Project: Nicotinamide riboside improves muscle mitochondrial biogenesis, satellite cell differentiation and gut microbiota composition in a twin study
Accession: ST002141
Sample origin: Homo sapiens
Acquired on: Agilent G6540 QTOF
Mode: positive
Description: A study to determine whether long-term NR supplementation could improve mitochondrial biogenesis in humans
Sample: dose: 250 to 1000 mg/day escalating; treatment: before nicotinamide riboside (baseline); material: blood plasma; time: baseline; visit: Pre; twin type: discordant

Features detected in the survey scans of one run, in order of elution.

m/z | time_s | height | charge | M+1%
1062.017 | 388 | 8.6e2 | 1 | 49
381.984 | 388 | 8.0e2 | - | -
1081.990 | 388 | 7.0e2 | - | -
336.320 | 388 | 6.9e2 | - | -
729.975 | 388 | 5.3e2 | 1 | 74
409.370 | 388 | 5.0e2 | - | -
1426.995 | 388 | 4.6e2 | 1 | 108
1113.931 | 388 | 4.1e2 | 1 | 72
243.206 | 388 | 3.8e2 | - | -
487.946 | 389 | 1.1e3 | - | -
344.013 | 389 | 9.1e2 | - | -
302.021 | 389 | 8.0e2 | - | -
382.990 | 389 | 7.3e2 | - | -
1058.009 | 389 | 6.4e2 | - | -
639.106 | 389 | 5.6e2 | - | -
557.443 | 389 | 5.1e2 | - | -
788.950 | 389 | 4.9e2 | - | -
1090.948 | 389 | 4.9e2 | - | -
513.419 | 389 | 4.6e2 | - | -
712.006 | 389 | 4.3e2 | - | -
746.946 | 389 | 3.9e2 | - | -
385.351 | 389 | 3.7e2 | - | -
310.311 | 389 | 1.9e3 | - | -
146.081 | 389 | 6.7e2 | - | -
395.354 | 389 | 6.0e2 | - | -
340.350 | 389 | 4.2e2 | - | -
232.014 | 390 | 8.1e2 | - | -
1429.005 | 390 | 5.7e2 | - | -
516.100 | 390 | 5.4e2 | - | -
786.958 | 390 | 5.3e2 | - | -
244.191 | 390 | 1.0e3 | - | -
168.122 | 390 | 9.4e2 | - | -
1080.987 | 390 | 6.3e2 | - | -
428.336 | 390 | 5.5e2 | - | -
395.358 | 390 | 5.3e2 | - | -
162.125 | 390 | 4.9e2 | - | -
809.932 | 390 | 4.9e2 | - | -
1084.002 | 390 | 4.7e2 | - | -
367.001 | 390 | 4.2e2 | - | -
808.926 | 390 | 4.0e2 | - | -
390.981 | 391 | 9.2e2 | - | -
157.170 | 391 | 5.3e2 | - | -
708.507 | 391 | 5.3e2 | - | -
488.950 | 391 | 4.1e2 | - | -
155.086 | 391 | 3.7e2 | - | -
237.232 | 392 | 6.9e2 | - | -
239.150 | 392 | 6.5e2 | - | -
139.050 | 392 | 4.3e2 | - | -
867.115 | 392 | 9.7e2 | - | -
116.070 | 392 | 9.0e2 | - | -
199.127 | 392 | 5.7e2 | - | -
272.232 | 392 | 5.5e2 | - | -
125.070 | 392 | 5.0e2 | - | -
102.055 | 392 | 4.0e2 | - | -
515.049 | 392 | 4.0e2 | - | -
113.071 | 393 | 1.5e3 | - | -
544.094 | 393 | 1.5e3 | - | -
521.104 | 393 | 1.4e3 | - | -
868.123 | 393 | 1.0e3 | - | -
493.063 | 393 | 9.1e2 | - | -
70.065 | 393 | 8.9e2 | - | -
543.086 | 393 | 8.2e2 | - | -
114.055 | 393 | 7.2e2 | - | -
125.089 | 393 | 5.4e2 | - | -
264.120 | 393 | 1.1e3 | - | -
193.142 | 393 | 7.5e2 | - | -
115.086 | 393 | 6.5e2 | - | -
125.987 | 393 | 3.7e2 | - | -
628.502 | 394 | 5.4e2 | - | -
691.012 | 395 | 7.5e2 | - | -
382.993 | 395 | 6.9e2 | - | -
702.536 | 395 | 3.9e2 | - | -
196.061 | 395 | 1.0e3 | - | -
353.136 | 395 | 6.0e2 | - | -
712.992 | 395 | 5.2e2 | - | -
468.090 | 395 | 4.9e2 | - | -
351.326 | 395 | 4.7e2 | - | -
365.106 | 396 | 7.8e2 | - | -
162.113 | 396 | 6.2e2 | - | -
112.039 | 396 | 5.1e2 | - | -
509.925 | 396 | 3.8e2 | - | -
565.567 | 397 | 6.1e2 | - | -
251.185 | 397 | 5.0e2 | - | -
208.135 | 397 | 4.9e2 | - | -
428.383 | 397 | 4.5e2 | - | -
389.974 | 397 | 8.1e2 | - | -
208.131 | 397 | 6.4e2 | - | -
336.315 | 397 | 4.3e2 | - | -
339.345 | 398 | 1.8e3 | - | -
168.076 | 398 | 6.3e2 | - | -
226.158 | 398 | 6.0e2 | - | -
184.145 | 398 | 4.2e2 | - | -
350.326 | 399 | 1.3e3 | - | -
584.473 | 399 | 5.9e2 | - | -
148.079 | 399 | 5.1e2 | - | -
165.112 | 399 | 5.0e2 | - | -
425.363 | 399 | 4.3e2 | - | -
308.294 | 400 | 9.0e2 | - | -
229.198 | 400 | 4.7e2 | - | -
167.014 | 400 | 5.3e2 | - | -
658.509 | 400 | 5.3e2 | - | -
243.288 | 401 | 5.1e2 | - | -
421.998 | 401 | 4.5e2 | - | -
242.222 | 401 | 3.8e2 | - | -
428.338 | 401 | 6.4e2 | - | -
311.313 | 401 | 5.9e2 | - | -
333.297 | 401 | 5.4e2 | - | -
145.076 | 402 | 6.1e2 | - | -
152.118 | 402 | 5.9e2 | - | -
746.960 | 402 | 5.4e2 | - | -
600.468 | 402 | 5.1e2 | - | -
322.286 | 402 | 4.7e2 | - | -
384.401 | 402 | 4.3e2 | - | -
148.096 | 402 | 4.2e2 | - | -
488.952 | 402 | 4.2e2 | - | -
195.185 | 402 | 3.9e2 | - | -
316.321 | 402 | 3.9e2 | - | -
90.935 | 403 | 5.2e2 | - | -
340.350 | 403 | 4.0e2 | - | -
137.071 | 403 | 5.2e2 | - | -
513.419 | 403 | 5.0e2 | - | -
181.170 | 403 | 4.6e2 | - | -
284.295 | 404 | 1.3e3 | - | -
189.086 | 404 | 1.0e3 | - | -
123.056 | 404 | 6.0e2 | - | -
157.061 | 404 | 5.8e2 | - | -
419.997 | 404 | 5.7e2 | - | -
425.368 | 404 | 5.5e2 | - | -
358.094 | 404 | 5.4e2 | - | -
585.073 | 404 | 7.6e2 | - | -
562.085 | 404 | 7.6e2 | - | -
595.046 | 404 | 7.2e2 | - | -
563.091 | 404 | 7.1e2 | - | -
150.113 | 404 | 4.6e2 | - | -
358.368 | 404 | 4.6e2 | - | -
141.066 | 404 | 4.1e2 | - | -
237.232 | 405 | 6.5e2 | - | -
377.326 | 405 | 6.0e2 | - | -
336.319 | 405 | 5.6e2 | - | -
146.081 | 405 | 3.9e2 | - | -
242.221 | 405 | 3.7e2 | - | -
348.021 | 406 | 7.9e2 | - | -
527.434 | 406 | 6.7e2 | - | -
142.097 | 406 | 5.6e2 | - | -
157.133 | 406 | 3.7e2 | - | -
223.989 | 406 | 6.2e2 | - | -
226.181 | 406 | 5.4e2 | - | -
708.508 | 408 | 6.3e2 | 1 | 44
145.985 | 408 | 5.2e2 | - | -
538.537 | 408 | 4.4e2 | - | -
372.342 | 408 | 3.7e2 | - | -
282.279 | 409 | 4.4e2 | - | -
289.296 | 409 | 4.0e2 | - | -
276.197 | 409 | 8.4e2 | - | -
513.416 | 409 | 4.5e2 | - | -
205.081 | 411 | 7.6e2 | - | -
229.196 | 411 | 3.9e2 | - | -
384.346 | 411 | 1.0e3 | 1 | 39
199.131 | 411 | 7.1e2 | - | -
203.063 | 412 | 4.6e2 | - | -
675.677 | 412 | 3.9e2 | - | -
208.134 | 412 | 5.7e2 | - | -
384.403 | 412 | 5.1e2 | - | -
279.159 | 412 | 4.6e2 | - | -
357.247 | 413 | 5.0e2 | - | -
133.076 | 413 | 4.1e2 | - | -
312.361 | 414 | 5.9e2 | - | -
341.900 | 414 | 4.6e2 | - | -
413.265 | 414 | 4.5e2 | - | -
172.955 | 414 | 4.4e2 | - | -
395.170 | 414 | 4.0e2 | - | -
358.095 | 414 | 3.9e2 | - | -
425.367 | 414 | 4.1e2 | - | -
325.204 | 415 | 5.3e2 | - | -
294.209 | 415 | 4.2e2 | - | -
234.220 | 415 | 3.9e2 | - | -
358.369 | 415 | 3.8e2 | - | -
437.343 | 416 | 4.8e2 | - | -
316.320 | 417 | 5.1e2 | - | -
184.143 | 417 | 4.3e2 | - | -
112.038 | 417 | 4.2e2 | - | -
229.199 | 417 | 8.2e2 | - | -
336.316 | 417 | 5.2e2 | - | -
239.146 | 417 | 4.3e2 | - | -
130.086 | 417 | 4.2e2 | - | -
453.395 | 417 | 4.2e2 | - | -
502.086 | 418 | 7.8e2 | - | -
168.122 | 418 | 6.2e2 | - | -
114.055 | 418 | 5.6e2 | - | -
225.132 | 418 | 5.1e2 | - | -
524.070 | 418 | 4.9e2 | - | -
123.055 | 418 | 3.9e2 | - | -
200.041 | 419 | 1.3e3 | - | -
350.327 | 419 | 8.4e2 | - | -
240.029 | 419 | 4.5e2 | - | -
171.149 | 419 | 4.1e2 | - | -
373.068 | 419 | 7.2e2 | - | -
387.049 | 419 | 7.0e2 | - | -
218.000 | 419 | 4.5e2 | - | -
365.064 | 420 | 7.1e2 | - | -
266.222 | 420 | 4.1e2 | - | -
483.406 | 420 | 6.3e2 | - | -
157.133 | 420 | 5.3e2 | - | -
165.112 | 421 | 7.2e2 | - | -
157.170 | 421 | 6.1e2 | - | -
409.370 | 421 | 4.1e2 | - | -
394.168 | 422 | 8.4e2 | - | -
111.055 | 422 | 5.7e2 | - | -
333.298 | 422 | 4.3e2 | - | -
181.133 | 422 | 4.1e2 | - | -
437.346 | 422 | 5.5e2 | - | -
312.324 | 422 | 4.2e2 | - | -
380.336 | 423 | 8.4e2 | - | -
196.148 | 423 | 3.9e2 | - | -
193.143 | 423 | 7.3e2 | - | -
428.335 | 423 | 6.2e2 | - | -
172.956 | 423 | 5.2e2 | - | -
199.131 | 424 | 6.7e2 | - | -
152.117 | 424 | 5.5e2 | - | -
222.111 | 425 | 9.3e2 | - | -
125.985 | 425 | 8.6e2 | - | -
322.284 | 425 | 5.5e2 | - | -
394.164 | 425 | 1.1e3 | - | -
147.077 | 425 | 4.8e2 | - | -
538.536 | 425 | 4.1e2 | - | -
112.039 | 425 | 3.9e2 | - | -
308.293 | 426 | 5.4e2 | - | -
239.081 | 426 | 4.6e2 | - | -
139.050 | 426 | 5.3e2 | - | -
413.265 | 426 | 4.4e2 | - | -
213.139 | 426 | 4.2e2 | - | -
541.452 | 426 | 3.9e2 | - | -
184.985 | 427 | 9.8e2 | - | -
385.348 | 427 | 4.4e2 | - | -
356.080 | 427 | 4.4e2 | - | -
174.956 | 427 | 3.9e2 | - | -
226.159 | 428 | 7.9e2 | - | -
600.466 | 428 | 6.1e2 | - | -
227.153 | 428 | 5.5e2 | - | -
709.514 | 428 | 3.8e2 | - | -
349.231 | 428 | 1.5e3 | - | -
496.421 | 428 | 9.3e2 | - | -
162.114 | 428 | 6.5e2 | - | -
469.397 | 428 | 3.8e2 | - | -
197.101 | 429 | 2.0e3 | - | -
116.071 | 429 | 1.0e3 | - | -
350.328 | 429 | 8.3e2 | - | -
158.092 | 429 | 5.8e2 | - | -
223.991 | 429 | 4.3e2 | - | -
377.325 | 430 | 5.8e2 | - | -
225.128 | 430 | 4.3e2 | - | -
242.222 | 430 | 3.9e2 | - | -
143.118 | 430 | 9.2e2 | - | -
141.959 | 430 | 7.3e2 | - | -
199.139 | 431 | 3.9e2 | - | -
111.092 | 431 | 3.9e2 | - | -
184.144 | 431 | 3.8e2 | - | -
125.986 | 431 | 7.5e2 | - | -
364.340 | 431 | 6.5e2 | - | -
143.959 | 431 | 4.2e2 | - | -
227.175 | 432 | 7.4e2 | - | -
266.224 | 432 | 6.9e2 | - | -
311.313 | 432 | 4.2e2 | - | -
312.362 | 432 | 4.1e2 | - | -
225.132 | 433 | 8.4e2 | - | -
565.566 | 433 | 7.2e2 | - | -
243.287 | 433 | 6.1e2 | - | -
325.200 | 433 | 4.7e2 | - | -
395.357 | 433 | 5.6e2 | - | -
174.956 | 434 | 4.4e2 | - | -
312.326 | 434 | 3.9e2 | - | -
165.114 | 434 | 5.6e2 | - | -
137.070 | 434 | 4.8e2 | - | -
186.981 | 434 | 4.7e2 | - | -
384.402 | 434 | 4.3e2 | - | -
316.320 | 434 | 4.1e2 | - | -
346.011 | 435 | 6.2e2 | - | -
166.122 | 435 | 4.2e2 | - | -
157.170 | 436 | 4.9e2 | - | -
223.988 | 436 | 4.1e2 | - | -
130.159 | 436 | 2.0e3 | - | -
350.326 | 436 | 9.9e2 | - | -
336.315 | 436 | 4.2e2 | - | -
369.382 | 436 | 3.8e2 | - | -
157.078 | 436 | 3.8e2 | - | -
104.071 | 437 | 1.6e3 | - | -
114.055 | 437 | 5.6e2 | - | -
615.488 | 437 | 5.0e2 | - | -
84.080 | 437 | 1.5e3 | - | -
129.102 | 437 | 1.4e3 | - | -
347.137 | 437 | 1.0e3 | - | -
169.094 | 437 | 5.4e2 | - | -
156.113 | 437 | 3.7e2 | - | -
149.023 | 438 | 6.4e2 | - | -
111.056 | 438 | 4.5e2 | - | -
322.285 | 438 | 4.2e2 | - | -
199.130 | 439 | 7.5e2 | - | -
247.038 | 439 | 5.8e2 | - | -
272.233 | 439 | 5.1e2 | - | -
312.362 | 439 | 4.5e2 | - | -
628.498 | 439 | 4.4e2 | - | -
279.159 | 439 | 4.1e2 | - | -
115.087 | 441 | 1.5e3 | - | -
308.295 | 441 | 9.0e2 | - | -
225.127 | 441 | 6.3e2 | - | -
208.134 | 441 | 6.2e2 | - | -
103.050 | 441 | 4.6e2 | - | -
70.065 | 441 | 9.8e2 | - | -
184.145 | 441 | 4.6e2 | - | -
282.279 | 441 | 4.1e2 | - | -
239.151 | 442 | 5.2e2 | - | -
615.484 | 442 | 3.9e2 | - | -
226.161 | 443 | 6.0e2 | - | -
287.888 | 443 | 5.2e2 | - | -
90.935 | 443 | 4.7e2 | - | -
428.337 | 444 | 5.9e2 | - | -
193.931 | 444 | 3.7e2 | - | -
227.177 | 444 | 7.5e2 | - | -
157.133 | 444 | 4.0e2 | - | -
141.958 | 445 | 1.6e3 | - | -
234.954 | 445 | 4.5e2 | - | -
384.399 | 445 | 6.5e2 | - | -
138.055 | 445 | 3.9e2 | - | -
64.015 | 446 | 1.3e3 | - | -
203.064 | 446 | 4.8e2 | - | -
644.493 | 446 | 4.6e2 | - | -
182.985 | 447 | 1.9e3 | - | -
143.118 | 447 | 6.5e2 | - | -
664.456 | 447 | 9.0e2 | - | -
162.126 | 447 | 4.6e2 | - | -
276.120 | 448 | 1.7e3 | - | -
172.956 | 448 | 8.1e2 | - | -
708.507 | 448 | 6.1e2 | - | -
658.508 | 448 | 5.5e2 | - | -
139.050 | 448 | 4.5e2 | - | -
675.676 | 448 | 4.3e2 | - | -
165.113 | 448 | 3.8e2 | - | -
468.389 | 448 | 1.0e3 | - | -
226.180 | 448 | 7.6e2 | - | -
225.129 | 448 | 5.8e2 | - | -
114.056 | 448 | 4.3e2 | - | -
176.143 | 448 | 3.7e2 | - | -
145.985 | 449 | 6.7e2 | - | -
227.176 | 450 | 1.2e3 | - | -
347.016 | 450 | 6.5e2 | - | -
222.110 | 450 | 6.2e2 | - | -
237.232 | 450 | 5.8e2 | - | -
311.314 | 451 | 4.5e2 | - | -
137.071 | 451 | 3.8e2 | - | -
195.146 | 451 | 3.7e2 | - | -
483.407 | 452 | 7.1e2 | - | -
312.361 | 452 | 5.5e2 | - | -
140.961 | 452 | 4.7e2 | - | -
208.135 | 453 | 5.5e2 | - | -
538.536 | 453 | 4.8e2 | - | -
355.012 | 453 | 1.4e3 | - | -
357.008 | 453 | 8.4e2 | - | -
226.159 | 454 | 7.4e2 | - | -
239.152 | 454 | 6.5e2 | - | -
336.319 | 454 | 6.1e2 | - | -
199.129 | 455 | 5.3e2 | - | -
110.009 | 455 | 1.9e3 | - | -
282.278 | 455 | 3.8e2 | - | -
223.989 | 456 | 8.3e2 | - | -
136.112 | 456 | 7.5e2 | - | -
556.442 | 456 | 7.1e2 | - | -
197.990 | 456 | 5.3e2 | - | -
240.019 | 456 | 4.6e2 | - | -
112.039 | 456 | 4.6e2 | - | -
350.015 | 456 | 8.4e2 | - | -
312.325 | 456 | 4.5e2 | - | -
565.565 | 456 | 4.4e2 | - | -
265.016 | 456 | 4.2e2 | - | -
408.365 | 457 | 9.2e2 | - | -
239.017 | 457 | 8.0e2 | - | -
272.233 | 457 | 5.4e2 | - | -
199.133 | 458 | 7.2e2 | - | -
358.368 | 458 | 3.7e2 | - | -
210.162 | 459 | 5.4e2 | - | -
239.081 | 459 | 4.1e2 | - | -
114.055 | 459 | 5.0e2 | - | -
336.322 | 460 | 6.9e2 | - | -
152.118 | 461 | 8.9e2 | - | -
571.462 | 461 | 3.8e2 | - | -
325.200 | 461 | 3.8e2 | - | -
370.999 | 461 | 1.6e3 | - | -
145.076 | 461 | 5.4e2 | - | -
584.473 | 461 | 5.4e2 | - | -
266.221 | 461 | 5.1e2 | - | -
225.132 | 462 | 7.4e2 | - | -
226.161 | 462 | 6.6e2 | - | -
615.485 | 463 | 4.7e2 | - | -
227.172 | 463 | 5.8e2 | - | -
239.147 | 464 | 6.0e2 | - | -
565.566 | 464 | 4.2e2 | - | -
378.325 | 464 | 3.9e2 | - | -
439.380 | 464 | 5.4e2 | - | -
111.056 | 466 | 5.7e2 | - | -
184.985 | 466 | 4.3e2 | - | -
408.368 | 466 | 8.2e2 | - | -
